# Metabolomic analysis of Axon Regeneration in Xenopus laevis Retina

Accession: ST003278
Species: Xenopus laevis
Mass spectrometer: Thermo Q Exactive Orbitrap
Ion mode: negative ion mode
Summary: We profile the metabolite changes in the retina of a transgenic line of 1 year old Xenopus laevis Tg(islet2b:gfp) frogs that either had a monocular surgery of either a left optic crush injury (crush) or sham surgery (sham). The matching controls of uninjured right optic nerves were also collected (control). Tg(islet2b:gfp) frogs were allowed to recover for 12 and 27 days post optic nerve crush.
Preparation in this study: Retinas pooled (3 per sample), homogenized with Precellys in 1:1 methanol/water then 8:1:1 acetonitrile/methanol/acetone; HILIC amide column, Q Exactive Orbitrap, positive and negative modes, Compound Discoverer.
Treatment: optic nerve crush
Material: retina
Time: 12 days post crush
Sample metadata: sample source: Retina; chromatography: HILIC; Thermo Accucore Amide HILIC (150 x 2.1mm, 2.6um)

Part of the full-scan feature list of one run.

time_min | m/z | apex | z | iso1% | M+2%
1.48 | 157.8715 | 4.8e5 | - | - | -
1.48 | 189.8574 | 4.6e5 | - | - | -
1.48 | 214.1346 | 4.0e5 | 1 | 18 | -
1.48 | 186.1031 | 3.6e5 | 1 | 13 | -
1.48 | 107.9927 | 3.6e5 | - | - | -
1.48 | 146.9651 | 3.4e5 | - | - | -
1.48 | 164.8353 | 3.3e5 | - | - | -
1.48 | 218.8169 | 3.2e5 | - | - | -
1.48 | 200.1188 | 3.2e5 | 1 | 16 | -
1.48 | 220.8140 | 3.0e5 | - | - | -
1.48 | 209.9487 | 2.6e5 | 1 | 14 | 14
1.48 | 139.0010 | 2.5e5 | - | - | -
1.48 | 157.8703 | 2.3e5 | - | - | -
1.48 | 173.0844 | 2.0e5 | - | - | -
1.48 | 138.8592 | 1.8e5 | - | - | -
1.48 | 197.8122 | 1.6e5 | - | - | -
1.48 | 164.0040 | 1.5e5 | - | - | -
1.48 | 195.8155 | 1.5e5 | - | - | -
1.48 | 124.9830 | 1.4e5 | - | - | -
1.48 | 135.9700 | 1.4e5 | - | - | -
1.48 | 167.8360 | 1.4e5 | - | - | -
1.48 | 115.0025 | 1.4e5 | - | - | -
1.48 | 277.1308 | 1.4e5 | 1 | 12 | -
1.48 | 231.0709 | 1.2e5 | - | - | -
1.48 | 190.9999 | 1.1e5 | - | - | -
1.48 | 222.8111 | 1.1e5 | - | - | -
1.48 | 197.8030 | 1.1e5 | - | - | -
1.48 | 197.8112 | 1.1e5 | - | - | -
1.48 | 249.0993 | 9.9e4 | - | - | -
1.48 | 386.0749 | 9.8e4 | - | - | -
1.48 | 263.1152 | 9.3e4 | 1 | 9 | -
1.48 | 391.1893 | 9.1e4 | 1 | 26 | -
1.48 | 169.8327 | 8.8e4 | - | - | -
1.48 | 119.9459 | 8.7e4 | - | - | -
1.48 | 195.8146 | 8.6e4 | - | - | -
1.48 | 199.8095 | 8.0e4 | - | - | -
1.48 | 195.8058 | 7.5e4 | - | - | -
1.48 | 381.1604 | 7.3e4 | 1 | 23 | 22
1.48 | 165.0185 | 6.7e4 | - | - | -
1.48 | 232.1090 | 6.7e4 | - | - | -
1.48 | 260.1406 | 6.5e4 | - | - | -
1.48 | 304.0789 | 6.2e4 | - | - | -
1.48 | 180.9724 | 6.2e4 | - | - | -
1.48 | 359.1100 | 5.7e4 | - | - | -
1.48 | 259.0012 | 5.5e4 | - | - | -
1.48 | 177.0124 | 5.3e4 | - | - | -
1.48 | 246.1248 | 5.2e4 | - | - | -
1.48 | 199.7998 | 4.9e4 | - | - | -
1.48 | 236.0807 | 4.9e4 | - | - | -
1.48 | 128.9585 | 4.7e4 | - | - | -
1.48 | 328.1282 | 4.6e4 | - | - | -
1.48 | 264.1355 | 4.4e4 | - | - | -
1.48 | 197.8135 | 4.4e4 | - | - | -
1.48 | 248.9605 | 4.3e4 | - | - | -
1.48 | 199.8088 | 4.1e4 | - | - | -
1.48 | 203.8440 | 4.1e4 | - | - | -
1.48 | 314.1125 | 3.9e4 | - | - | -
1.48 | 186.8637 | 3.8e4 | - | - | -
1.48 | 277.0599 | 3.7e4 | - | - | -
1.48 | 126.9040 | 3.7e4 | - | - | -
1.48 | 213.8828 | 3.7e4 | - | - | -
1.48 | 345.1836 | 3.6e4 | - | - | -
1.48 | 250.1117 | 3.5e4 | - | - | -
1.48 | 336.0781 | 3.1e4 | - | - | -
1.48 | 84.9499 | 3.0e4 | - | - | -
1.48 | 389.1207 | 3.0e4 | - | - | -
1.48 | 121.9430 | 3.0e4 | - | - | -
1.48 | 408.1796 | 3.0e4 | - | - | -
1.48 | 281.1258 | 2.9e4 | - | - | -
1.48 | 197.7807 | 2.9e4 | - | - | -
1.48 | 179.8413 | 2.9e4 | - | - | -
1.48 | 158.9779 | 2.9e4 | - | - | -
1.48 | 144.9225 | 2.8e4 | - | - | -
1.48 | 116.9274 | 2.7e4 | - | - | -
1.48 | 316.9480 | 2.6e4 | - | - | -
1.48 | 112.9865 | 2.5e4 | - | - | -
1.48 | 222.0800 | 2.4e4 | - | - | -
1.48 | 418.0812 | 2.4e4 | - | - | -
1.48 | 302.1512 | 2.3e4 | - | - | -
1.48 | 287.0781 | 2.2e4 | - | - | -
1.48 | 221.8003 | 2.2e4 | - | - | -
1.48 | 159.8860 | 2.1e4 | - | - | -
1.48 | 432.0968 | 2.1e4 | - | - | -
1.48 | 160.8383 | 2.1e4 | - | - | -
1.48 | 145.0497 | 2.0e4 | - | - | -
1.48 | 149.9932 | 2.0e4 | - | - | -
1.48 | 223.7983 | 1.9e4 | - | - | -
1.48 | 287.0886 | 1.8e4 | - | - | -
1.48 | 352.0729 | 1.8e4 | - | - | -
1.48 | 174.0150 | 1.8e4 | - | - | -
1.48 | 194.8552 | 1.8e4 | - | - | -
1.48 | 189.0334 | 1.8e4 | - | - | -
1.48 | 134.8936 | 1.8e4 | - | - | -
1.48 | 175.9805 | 1.7e4 | - | - | -
1.48 | 219.0904 | 1.7e4 | - | - | -
1.48 | 192.9585 | 1.6e4 | - | - | -
1.48 | 156.8728 | 1.6e4 | - | - | -
1.48 | 199.7763 | 1.5e4 | - | - | -
1.48 | 159.8444 | 1.5e4 | - | - | -
1.48 | 121.0032 | 1.4e4 | - | - | -
1.48 | 387.0263 | 1.4e4 | - | - | -
1.48 | 131.0339 | 1.3e4 | - | - | -
1.48 | 131.0353 | 1.2e4 | - | - | -
1.48 | 318.0872 | 1.1e4 | - | - | -
1.51 | 144.9908 | 5.6e4 | - | - | -
1.51 | 362.1015 | 2.0e4 | - | - | -
1.55 | 200.8050 | 1.5e5 | - | - | -
1.55 | 212.8834 | 1.3e4 | - | - | -
1.55 | 195.8189 | 1.2e4 | - | - | -
1.56 | 222.8295 | 2.5e5 | 1 | 4 | 102
1.56 | 157.8702 | 2.5e5 | - | - | -
1.56 | 191.8545 | 2.0e5 | - | - | -
1.56 | 82.9707 | 1.9e5 | - | - | -
1.56 | 139.0010 | 1.7e5 | - | - | -
1.56 | 218.8168 | 1.7e5 | - | - | -
1.56 | 220.8140 | 1.6e5 | - | - | -
1.56 | 164.0040 | 9.9e4 | - | - | -
1.56 | 141.8671 | 7.6e4 | - | - | -
1.56 | 226.8237 | 7.5e4 | - | - | -
1.56 | 137.0082 | 5.8e4 | - | - | -
1.56 | 260.1406 | 5.3e4 | - | - | -
1.56 | 222.8111 | 4.9e4 | - | - | -
1.56 | 249.8488 | 3.4e4 | - | - | -
1.56 | 246.1248 | 3.2e4 | - | - | -
1.56 | 128.9585 | 2.9e4 | - | - | -
1.56 | 300.0968 | 2.6e4 | - | - | -
1.56 | 232.8585 | 2.2e4 | - | - | -
1.56 | 211.0648 | 2.1e4 | - | - | -
1.56 | 251.8459 | 2.0e4 | - | - | -
1.56 | 309.9584 | 1.7e4 | - | - | -
1.56 | 237.0904 | 1.7e4 | - | - | -
1.56 | 234.8555 | 1.7e4 | - | - | -
1.58 | 158.9902 | 4.1e5 | 1 | 5 | -
1.58 | 180.8780 | 3.4e5 | - | - | -
1.58 | 114.0163 | 3.0e5 | - | - | -
1.58 | 244.8068 | 2.3e5 | - | - | -
1.58 | 197.8893 | 1.6e5 | - | - | -
1.58 | 243.8994 | 1.6e5 | - | - | -
1.58 | 224.9086 | 1.1e5 | - | - | -
1.58 | 325.1845 | 9.4e4 | - | - | -
1.58 | 68.9944 | 9.2e4 | - | - | -
1.58 | 172.0911 | 9.1e4 | 1 | 22 | -
1.58 | 111.0189 | 8.7e4 | - | - | -
1.58 | 125.8981 | 8.5e4 | - | - | -
1.58 | 159.8779 | 8.0e4 | - | - | -
1.58 | 234.7614 | 8.0e4 | - | - | -
1.58 | 188.8609 | 6.8e4 | - | - | -
1.58 | 121.9120 | 6.4e4 | - | - | -
1.58 | 135.0748 | 6.3e4 | - | - | -
1.58 | 180.8756 | 6.2e4 | - | - | -
1.58 | 245.8948 | 6.2e4 | - | - | -
1.58 | 265.1481 | 6.2e4 | - | - | -
1.58 | 240.9020 | 6.0e4 | - | - | -
1.58 | 146.9074 | 5.9e4 | - | - | -
1.58 | 194.9882 | 5.3e4 | - | - | -
1.58 | 311.1689 | 5.3e4 | - | - | -
1.58 | 117.0183 | 4.4e4 | - | - | -
1.58 | 165.9022 | 4.3e4 | - | - | -
1.58 | 168.8862 | 4.2e4 | - | - | -
1.58 | 213.8828 | 4.1e4 | - | - | -
1.58 | 123.9102 | 3.6e4 | - | - | -
1.58 | 122.8930 | 3.5e4 | - | - | -
1.58 | 247.8097 | 3.4e4 | - | - | -
1.58 | 339.2001 | 3.4e4 | - | - | -
1.58 | 262.9761 | 3.2e4 | - | - | -
1.58 | 114.9887 | 3.2e4 | - | - | -
1.58 | 188.9326 | 3.2e4 | - | - | -
1.58 | 148.9056 | 3.0e4 | - | - | -
1.58 | 315.7342 | 2.7e4 | - | - | -
1.58 | 313.7366 | 2.7e4 | - | - | -
1.58 | 167.9003 | 2.3e4 | - | - | -
1.58 | 153.8991 | 2.3e4 | - | - | -
1.58 | 161.8644 | 2.2e4 | - | - | -
1.58 | 388.2531 | 2.2e4 | - | - | -
1.58 | 228.9938 | 2.1e4 | - | - | -
1.58 | 172.0636 | 2.1e4 | - | - | -
1.58 | 159.8660 | 2.1e4 | - | - | -
1.58 | 249.8080 | 1.9e4 | - | - | -
1.58 | 317.7320 | 1.8e4 | - | - | -
1.58 | 128.9319 | 1.8e4 | - | - | -
1.58 | 316.7268 | 1.6e4 | - | - | -
1.58 | 161.8843 | 1.5e4 | - | - | -
1.58 | 87.7189 | 1.3e4 | - | - | -
1.60 | 748.3588 | 1.3e4 | 1 | 72 | -
1.65 | 312.7315 | 3.1e4 | - | - | -
1.65 | 314.7293 | 3.0e4 | - | - | -
1.65 | 310.7335 | 2.1e4 | - | - | -
1.67 | 165.0005 | 4.3e5 | 1 | 4 | -
1.67 | 159.8687 | 4.0e5 | - | - | -
1.67 | 186.1033 | 2.7e5 | 1 | 14 | -
1.67 | 138.8592 | 2.7e5 | - | - | -
1.67 | 123.9011 | 2.3e5 | - | - | -
1.67 | 246.8051 | 1.7e5 | - | - | -
1.67 | 170.8703 | 1.7e5 | 1 | 6 | 63
1.67 | 197.8895 | 1.7e5 | - | - | -
1.67 | 180.8991 | 1.4e5 | - | - | -
1.67 | 146.9378 | 1.1e5 | - | - | -
1.67 | 253.7729 | 1.0e5 | - | - | -
1.67 | 255.7708 | 1.0e5 | - | - | -
1.67 | 125.8993 | 1.0e5 | 1 | 11 | 30
